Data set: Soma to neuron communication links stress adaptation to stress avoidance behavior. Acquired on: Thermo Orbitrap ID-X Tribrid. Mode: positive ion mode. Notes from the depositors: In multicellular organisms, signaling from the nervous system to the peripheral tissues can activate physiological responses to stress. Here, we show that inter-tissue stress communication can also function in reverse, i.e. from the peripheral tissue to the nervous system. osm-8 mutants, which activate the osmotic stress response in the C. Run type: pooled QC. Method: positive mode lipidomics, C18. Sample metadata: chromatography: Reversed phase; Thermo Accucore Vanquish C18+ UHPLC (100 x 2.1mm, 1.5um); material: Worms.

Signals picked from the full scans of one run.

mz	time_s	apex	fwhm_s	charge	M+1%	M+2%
880.6448	661	4.8e5	14	-	-	-
820.5337	662	8.0e5	12	1	53	-
825.5750	662	3.2e5	11	2	72	-
718.5376	662	2.9e5	15	1	49	-
1235.8665	662	2.5e5	6	1	52	-
820.5045	662	2.1e5	11	-	-	-
858.5382	662	1.8e5	14	-	-	-
832.0764	664	4.4e5	9	1	32	-
907.6896	664	3.3e5	12	1	50	24
921.7041	664	2.3e5	9	1	52	-
820.6499	665	4.0e5	12	1	41	31
1241.3644	665	2.7e5	8	2	131	-
820.6642	665	2.6e5	9	-	-	-
937.6982	665	2.1e5	11	1	52	-
536.1653	667	1.9e5	9	-	-	-
843.0701	667	1.7e5	6	-	-	-
664.4915	670	5.3e5	8	1	43	-
436.3422	671	3.5e5	11	-	-	-
413.2662	671	1.6e5	9	1	29	-
837.6191	671	1.5e5	6	-	-	-
854.6378	673	1.4e6	9	1	51	19
793.5723	673	2.8e5	9	-	-	-
758.5333	673	1.6e5	9	-	-	-
522.5971	673	1.6e5	11	-	-	-
780.5513	674	1.2e6	9	1	46	-
816.6225	674	9.0e5	9	1	47	13
744.5544	674	4.3e5	11	1	37	-
748.5281	674	3.6e5	8	1	41	-
742.5362	674	1.7e5	12	1	41	-
717.5907	676	1.2e6	11	1	42	11
1486.0846	676	3.3e5	9	1	75	43
819.5878	676	2.4e5	8	-	-	-
758.5241	676	1.9e5	9	1	48	-
774.5033	676	1.9e5	11	1	59	-
1478.1147	676	1.7e5	6	-	-	-
1448.0692	678	2.2e5	9	1	71	-
1442.0224	678	1.8e5	9	1	94	48
1480.0378	678	1.5e5	6	1	96	49
778.5382	679	8.5e5	18	1	59	-
784.6229	679	5.9e5	14	1	61	-
784.5093	679	2.5e5	11	-	-	-
1498.0835	679	1.9e5	12	-	-	-
784.5371	681	9.0e5	12	1	56	-
746.5250	681	2.0e5	11	-	-	-
785.5269	681	1.5e5	14	-	-	-
1474.0845	682	1.0e6	11	1	83	52
796.0783	682	3.3e5	11	-	-	-
871.6896	682	2.4e5	12	1	59	-
1187.3651	682	2.3e5	6	2	80	-
885.7054	682	1.6e5	11	1	65	-
680.5247	684	9.7e5	14	1	43	15
1492.1319	684	8.2e5	9	1	77	46
1436.0700	684	2.1e5	14	1	113	46
768.5515	685	1.2e6	14	1	46	-
784.5233	685	2.8e5	14	-	-	-
822.5408	685	1.7e5	15	1	45	-
776.5688	685	1.7e5	11	2	134	-
794.5696	687	7.2e5	9	1	67	-
804.6224	687	6.9e5	14	1	50	12
836.6069	687	2.4e5	9	1	36	-
455.4096	687	1.6e5	6	-	-	-
864.6231	690	2.7e5	6	1	51	-
828.5505	690	2.1e5	8	1	56	-
658.5104	690	1.5e5	29	-	-	-
1448.0693	691	1.8e5	8	1	86	-
758.6051	693	4.5e5	11	1	52	-
758.5105	693	1.8e5	11	-	-	-
1486.0847	694	5.9e5	8	1	102	46
759.5269	694	3.2e5	8	-	-	-
770.0612	694	2.9e5	8	-	-	-
845.6743	694	2.7e5	9	1	51	-
758.5237	696	6.2e5	11	1	37	-
758.6272	696	3.1e5	8	1	35	-
859.6902	696	1.5e5	9	1	66	-
1498.0845	697	2.1e5	9	1	92	-
614.5719	697	2.1e5	8	-	-	-
830.6377	699	4.5e5	9	1	48	-
778.5733	699	1.7e5	9	1	56	-
751.6193	700	4.9e5	8	1	48	-
334.2224	700	2.8e5	23	-	-	-
783.5738	700	2.6e5	12	-	-	-
350.2174	700	2.4e5	24	-	-	-
462.3061	700	1.8e5	11	-	-	-
750.5432	700	1.6e5	9	1	55	-
436.3421	702	5.1e5	12	1	24	-
720.5539	702	5.1e5	9	1	40	-
390.2487	702	3.2e5	23	-	-	-
404.2643	702	3.1e5	21	-	-	-
604.4935	702	2.7e5	8	1	30	-
408.2592	702	2.6e5	9	-	-	-
448.2905	702	2.5e5	23	1	29	-
413.2661	702	2.1e5	9	-	-	-
392.2644	702	1.8e5	23	-	-	-
348.2380	702	1.8e5	23	-	-	-
788.5199	702	1.8e5	8	-	-	-
644.6191	703	7.9e5	8	1	48	-
690.5068	703	6.9e5	9	1	44	-
744.5540	703	6.2e5	8	1	49	-
621.5429	703	5.2e5	8	1	41	-
628.5510	703	4.8e5	8	1	36	-
